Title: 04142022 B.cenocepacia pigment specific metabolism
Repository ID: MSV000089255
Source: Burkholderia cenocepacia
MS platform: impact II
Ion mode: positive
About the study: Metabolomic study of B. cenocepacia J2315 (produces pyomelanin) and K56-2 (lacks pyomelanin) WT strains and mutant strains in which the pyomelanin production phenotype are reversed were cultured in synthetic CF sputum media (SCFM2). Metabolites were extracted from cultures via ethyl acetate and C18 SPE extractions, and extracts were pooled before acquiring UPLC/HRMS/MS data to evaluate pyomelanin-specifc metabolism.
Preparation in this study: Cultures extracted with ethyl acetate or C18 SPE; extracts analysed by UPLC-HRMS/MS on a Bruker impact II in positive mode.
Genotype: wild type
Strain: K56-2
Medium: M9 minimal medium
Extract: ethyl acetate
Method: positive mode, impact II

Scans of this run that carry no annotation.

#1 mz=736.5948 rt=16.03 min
mz,intensity
245.159,14
378.290,23
378.792,10
381.298,100
382.301,17
557.443,19
557.946,13
558.447,6

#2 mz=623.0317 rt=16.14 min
mz,intensity
331.953,28
351.962,19
393.970,40
413.976,22
455.989,24
475.993,32
477.990,39
540.007,77
558.017,23
623.031,100

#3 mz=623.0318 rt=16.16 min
mz,intensity
331.954,18
393.971,37
413.976,23
415.975,17
455.986,29
475.993,32
477.989,40
540.006,69
558.017,25
623.030,100

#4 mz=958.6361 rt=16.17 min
mz,intensity
297.125,7
299.142,5
427.262,6
510.334,6
540.334,21
541.336,6
570.329,5
598.329,6
600.328,100
601.332,31

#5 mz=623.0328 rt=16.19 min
mz,intensity
331.954,22
393.972,37
413.976,27
415.970,19
455.987,22
475.995,29
477.989,38
540.006,80
558.017,26
623.031,100

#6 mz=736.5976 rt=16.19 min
mz,intensity
378.289,30
378.791,14
381.297,100
382.301,18
557.442,17
557.945,13
558.445,6

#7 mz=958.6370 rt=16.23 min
mz,intensity
283.123,5
297.126,6
427.263,6
510.336,6
540.333,21
541.337,6
598.331,6
600.328,100
601.330,28
602.335,6

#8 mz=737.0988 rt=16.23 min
mz,intensity
378.290,18
378.792,7
381.298,100
382.302,8
557.443,10
557.945,6

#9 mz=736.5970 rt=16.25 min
mz,intensity
378.289,31
378.792,14
381.298,100
382.302,18
557.443,21
557.945,13
558.446,6

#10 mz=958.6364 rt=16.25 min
mz,intensity
283.123,6
297.125,7
427.263,6
510.334,6
540.332,22
541.335,7
598.332,6
600.328,100
601.332,32
602.335,6

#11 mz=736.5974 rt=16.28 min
mz,intensity
378.290,31
378.791,15
379.291,4
381.298,100
382.301,19
557.442,16
557.943,13
558.445,5

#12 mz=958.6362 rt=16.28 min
mz,intensity
296.120,5
297.126,5
299.142,5
427.261,5
540.333,18
541.338,5
598.331,7
600.329,100
601.332,33
602.333,5

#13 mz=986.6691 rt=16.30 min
mz,intensity
455.294,5
512.303,4
538.365,5
568.366,17
569.368,6
598.363,5
626.356,8
628.360,100
629.364,32
630.367,8

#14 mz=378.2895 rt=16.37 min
mz,intensity
95.085,14
112.027,17
131.001,25
267.267,22
341.237,13
341.304,31
359.248,15
378.289,100

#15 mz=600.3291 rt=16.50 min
mz,intensity
260.082,36
285.136,31
296.119,29
297.126,39
373.216,29
540.332,91
541.335,25
570.330,90
571.334,32
600.328,100

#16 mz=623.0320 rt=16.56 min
mz,intensity
324.226,30
351.961,21
393.970,42
413.978,20
455.988,22
475.993,23
477.990,42
540.006,75
558.017,29
623.031,100

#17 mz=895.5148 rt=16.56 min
mz,intensity
234.182,10
250.177,8
256.060,11
265.189,15
336.111,19
337.118,16
338.125,15
368.126,8
893.499,16
895.513,100

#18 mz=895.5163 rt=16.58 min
mz,intensity
234.183,10
248.164,10
250.178,9
265.189,12
336.110,14
337.117,15
338.126,14
368.123,9
893.508,16
895.514,100

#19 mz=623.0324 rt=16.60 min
mz,intensity
331.955,20
393.970,29
413.979,23
415.971,23
455.988,25
475.995,28
477.989,33
540.006,69
558.016,26
623.032,100

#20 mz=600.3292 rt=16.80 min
mz,intensity
260.082,27
285.139,27
296.118,34
297.125,41
373.216,27
540.333,80
541.335,32
570.331,100
571.334,28
600.328,97

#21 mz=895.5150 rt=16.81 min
mz,intensity
234.184,7
248.163,8
250.178,9
265.189,9
336.110,14
337.120,13
338.127,14
369.129,7
893.519,13
895.515,100

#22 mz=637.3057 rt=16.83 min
mz,intensity
83.049,4
147.117,28
260.993,9
272.245,6
337.025,29
393.086,38
394.091,7
637.305,100

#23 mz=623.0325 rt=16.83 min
mz,intensity
324.225,29
331.953,29
393.970,37
413.977,30
455.987,29
475.995,25
477.989,43
540.005,79
558.015,23
623.031,100

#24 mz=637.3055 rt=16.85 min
mz,intensity
83.049,4
147.117,25
148.120,5
260.995,13
272.246,4
337.023,36
338.027,4
393.087,40
394.088,7
637.304,100

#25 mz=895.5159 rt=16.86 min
mz,intensity
234.183,46
250.178,52
256.061,33
265.189,66
336.112,100
337.118,99
338.126,75
351.123,34
368.124,51
895.516,63

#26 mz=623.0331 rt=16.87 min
mz,intensity
331.953,25
393.970,40
413.978,24
415.971,23
455.988,31
475.997,24
477.990,43
540.007,82
558.016,29
623.032,100

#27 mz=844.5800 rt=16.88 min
mz,intensity
212.201,22
290.192,5
316.181,81
317.186,15
334.192,40
335.195,7
385.237,4
403.249,7
571.375,100
572.377,31

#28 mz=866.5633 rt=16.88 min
mz,intensity
212.201,13
283.121,11
326.177,7
356.174,29
425.232,9
443.242,9
596.334,14
611.369,12
680.424,15
866.561,100

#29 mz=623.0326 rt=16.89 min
mz,intensity
324.226,25
331.955,25
393.972,38
413.977,26
455.989,29
475.994,23
477.990,40
540.007,70
558.015,26
623.031,100

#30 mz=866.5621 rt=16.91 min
mz,intensity
212.201,8
283.121,10
326.176,11
356.174,32
425.232,9
443.243,9
596.336,9
611.368,13
680.426,19
866.562,100
